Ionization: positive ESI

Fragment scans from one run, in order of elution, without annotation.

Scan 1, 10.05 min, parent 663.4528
strong (>30%): 663.457 495.267 551.325 383.142
medium (5-30%): 496.268 607.394 327.079 608.393 440.206 552.346

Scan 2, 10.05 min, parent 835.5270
strong (>30%): 173.076
medium (5-30%): 833.561 833.225 832.894 174.083 833.879
weak (<5%): 174.110 685.445 831.901 833.961

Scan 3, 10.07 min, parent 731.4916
strong (>30%): 687.442 686.438
medium (5-30%): 688.446 691.419 706.813 647.408 729.459 685.444 731.491 162.997

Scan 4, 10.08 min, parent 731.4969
strong (>30%): 687.444 686.437 688.448
medium (5-30%): 706.495 706.157 728.979 700.433 692.422 647.417 699.531

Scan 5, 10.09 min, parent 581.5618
strong (>30%): 282.279 581.566 325.319
medium (5-30%): 283.282 343.332 326.312 123.042 563.543 564.564 284.285

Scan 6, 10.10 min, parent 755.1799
strong (>30%): 755.178
medium (5-30%): 753.193 117.093 753.525 371.262 685.423 753.487 651.419 259.849 706.160

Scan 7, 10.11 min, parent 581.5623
strong (>30%): 282.281 581.567 325.323
medium (5-30%): 326.321 343.332 283.285 123.046 497.059 122.066 461.355

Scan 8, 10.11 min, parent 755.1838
strong (>30%): 755.186
medium (5-30%): 753.540 352.155 753.602 334.090 710.983 139.113 709.465 620.426 574.877

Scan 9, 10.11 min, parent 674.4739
strong (>30%): 674.472 672.492
medium (5-30%): 385.907 656.241 603.536 651.499 671.991 667.592 367.192 538.349

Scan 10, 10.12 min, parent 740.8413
strong (>30%): 740.843 362.932
medium (5-30%): 563.892 457.002 200.064 195.062 353.061 175.132 215.125 295.098

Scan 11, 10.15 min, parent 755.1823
strong (>30%): 755.181
medium (5-30%): 753.546 752.513 217.098 753.055 662.445 211.097 453.300 710.964 751.892

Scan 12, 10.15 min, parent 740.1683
strong (>30%): 740.175
medium (5-30%): 299.155 737.513 261.029 301.141 305.874 224.173 524.395 244.039 301.198
